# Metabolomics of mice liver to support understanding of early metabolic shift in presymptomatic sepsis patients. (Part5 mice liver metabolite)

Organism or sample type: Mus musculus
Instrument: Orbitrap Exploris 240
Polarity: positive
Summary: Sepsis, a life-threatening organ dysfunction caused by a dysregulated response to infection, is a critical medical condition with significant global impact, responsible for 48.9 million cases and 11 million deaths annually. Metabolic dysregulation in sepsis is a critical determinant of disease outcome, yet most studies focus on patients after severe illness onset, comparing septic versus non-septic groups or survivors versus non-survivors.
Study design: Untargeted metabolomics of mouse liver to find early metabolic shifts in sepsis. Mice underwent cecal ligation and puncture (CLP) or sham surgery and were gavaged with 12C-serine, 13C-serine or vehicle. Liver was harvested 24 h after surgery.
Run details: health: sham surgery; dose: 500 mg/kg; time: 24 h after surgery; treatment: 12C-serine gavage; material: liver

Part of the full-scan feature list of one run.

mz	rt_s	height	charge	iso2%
809.445	433	3.9e5	-	-
833.056	433	3.7e5	-	-
211.133	433	3.2e5	-	-
970.931	433	3.2e5	-	-
809.612	433	2.8e5	-	-
693.957	433	2.8e5	-	-
207.159	433	2.4e5	-	-
111.092	433	1.7e5	-	-
210.110	433	1.6e5	-	-
830.250	434	6.8e5	-	-
830.050	434	6.4e5	-	-
809.109	434	6.1e5	-	-
710.414	434	6.0e5	-	-
817.133	434	5.2e5	-	-
817.804	434	5.1e5	2	-
673.369	434	4.9e5	3	-
809.278	434	4.9e5	-	-
109.101	434	4.0e5	-	-
693.526	434	3.5e5	-	-
693.669	434	3.4e5	-	-
777.687	434	2.2e5	-	-
314.850	434	1.7e5	-	-
709.697	435	1.4e6	-	-
710.127	435	1.3e6	-	-
199.094	435	1.3e6	-	-
155.047	435	1.2e6	-	-
177.112	435	1.2e6	-	-
103.039	435	1.0e6	-	-
710.270	435	9.5e5	-	-
839.818	435	9.2e5	3	-
719.987	435	8.5e5	-	-
828.647	435	7.6e5	-	-
818.476	435	7.6e5	-	-
638.877	435	6.3e5	-	-
720.275	435	6.2e5	-	-
839.651	435	6.1e5	3	-
720.132	435	6.0e5	-	-
719.844	435	5.4e5	-	-
121.049	435	4.8e5	-	-
741.698	435	4.7e5	-	-
741.981	435	4.4e5	-	-
812.315	435	4.3e5	-	-
649.110	435	4.0e5	-	-
167.107	435	3.9e5	-	-
101.060	435	3.4e5	-	-
649.363	435	3.2e5	-	-
701.837	435	2.2e5	-	-
104.963	435	2.2e5	-	-
73.065	435	2.0e5	-	-
304.894	435	1.6e5	-	-
711.842	435	1.2e6	-	-
712.128	435	1.1e6	-	-
711.699	435	1.1e6	-	-
827.646	435	8.8e5	-	-
356.255	435	8.3e5	-	-
829.982	435	7.7e5	-	-
842.155	435	6.3e5	-	-
741.841	435	6.0e5	-	-
818.642	435	4.7e5	-	-
722.133	435	4.5e5	-	-
870.997	435	3.8e5	3	-
842.659	435	2.8e5	-	-
689.395	436	9.7e5	-	-
861.491	436	8.1e5	-	-
689.595	436	6.9e5	-	-
842.323	436	5.3e5	-	-
861.739	436	4.8e5	-	-
392.255	436	4.2e5	-	-
689.796	436	4.2e5	-	-
861.993	436	3.8e5	-	-
777.937	436	3.7e5	-	-
689.193	436	3.6e5	-	-
836.799	436	2.5e5	-	-
90.977	436	1.9e5	-	-
179.107	437	9.7e5	-	-
88.021	437	8.8e5	-	-
151.112	437	5.9e5	-	-
223.130	437	4.2e5	-	-
202.144	437	4.1e5	-	-
133.101	437	4.1e5	-	-
183.102	437	3.3e5	-	-
171.102	437	6.1e5	-	-
684.942	438	5.6e5	-	-
101.096	439	1.3e6	-	-
155.107	439	9.2e5	-	-
185.115	439	5.0e5	-	-
776.197	439	4.7e5	-	-
781.126	440	9.0e5	-	-
783.566	442	1.4e6	-	-
903.880	442	1.1e6	-	-
783.366	442	9.3e5	-	-
839.537	442	8.3e5	-	-
839.173	443	8.1e5	-	-
758.668	444	1.2e6	-	-
867.047	444	1.1e6	-	-
739.154	444	6.1e5	-	-
885.486	445	1.3e6	-	-
866.758	445	1.0e6	-	-
919.928	445	1.4e6	-	-
715.836	445	1.1e6	-	-
796.493	446	1.5e6	-	-
715.613	446	9.8e5	3	-
723.475	448	1.4e6	-	-
798.042	448	1.3e6	-	-
771.741	448	1.2e6	-	-
309.227	448	1.2e6	-	-
798.107	448	1.1e6	-	-
890.277	448	8.0e5	-	-
642.532	449	1.1e6	-	-
203.086	449	5.9e5	-	-
642.698	450	1.1e6	-	-
826.649	450	8.9e5	-	-
212.165	453	1.5e6	-	-
955.504	453	4.7e5	-	-
158.027	454	9.5e5	-	-
882.236	454	6.8e5	-	-
268.188	455	9.2e5	-	-
216.196	457	7.9e5	-	-
225.110	457	7.4e5	-	-
185.117	457	4.4e5	-	-
505.317	458	9.0e5	-	-
527.331	458	9.0e5	-	-
483.304	458	8.8e5	-	-
381.254	459	1.1e6	-	-
683.545	459	1.4e6	-	-
683.713	459	1.2e6	-	-
852.131	459	8.8e5	-	-
819.853	459	8.6e5	-	-
205.122	459	5.1e5	-	-
257.222	460	1.3e6	-	-
315.134	460	7.4e5	-	-
186.149	460	5.3e5	-	-
337.116	461	8.1e5	-	-
163.075	461	7.6e5	-	-
384.296	461	7.5e5	-	-
331.248	461	3.6e5	-	-
163.977	461	3.3e5	-	-
367.269	461	5.9e5	-	-
259.238	463	1.5e6	-	-
217.122	463	8.0e5	-	-
273.110	463	7.5e5	-	-
495.224	464	1.1e6	-	-
299.062	464	1.1e6	-	-
199.180	465	4.1e5	-	-
298.178	465	1.5e6	-	-
243.195	465	1.2e6	-	-
242.211	465	1.0e6	-	-
177.055	465	9.2e5	-	-
95.085	465	8.1e5	-	-
227.212	465	7.2e5	-	-
107.049	466	1.2e6	-	-
109.101	467	1.1e6	-	-
934.496	467	3.0e5	-	-
241.178	467	4.5e5	-	-
161.096	467	2.5e5	-	-
155.107	468	5.7e5	-	-
123.080	468	2.7e5	-	-
346.223	469	7.4e5	-	-
191.164	469	5.6e5	-	-
267.195	469	2.2e5	-	-
225.043	469	6.6e5	-	-
240.196	470	4.8e5	-	-
183.138	470	3.1e5	-	-
382.837	470	2.1e5	-	-
265.104	471	9.2e5	-	-
170.154	471	9.0e5	-	-
237.157	471	6.9e5	-	-
215.164	471	4.7e5	-	-
308.170	471	6.3e5	-	-
237.146	471	4.8e5	-	-
442.338	471	4.8e5	-	-
304.894	471	4.3e5	-	-
137.132	471	3.0e5	-	-
226.951	471	2.3e5	-	-
100.076	471	2.2e5	-	-
317.243	472	6.5e5	-	-
348.990	473	6.5e5	-	-
98.984	473	5.0e5	-	-
174.992	473	1.2e6	-	-
534.255	473	8.7e5	-	-
350.987	473	6.1e5	-	-
254.994	473	4.7e5	-	-
176.989	473	4.0e5	-	-
392.228	474	5.2e5	-	-
244.206	474	4.2e5	-	-
308.185	475	4.9e5	-	-
197.154	475	3.3e5	-	-
179.143	475	2.0e5	-	-
377.301	475	1.8e5	-	-
202.180	476	6.7e5	-	-
242.212	476	5.3e5	-	-
266.139	476	3.4e5	-	-
297.204	477	5.9e5	-	-
269.174	477	1.9e5	-	-
620.292	477	9.6e5	-	-
183.174	477	1.5e5	-	-
396.275	478	3.1e5	-	-
87.077	478	2.7e5	-	-
139.148	479	1.3e6	-	-
81.070	479	1.3e6	-	-
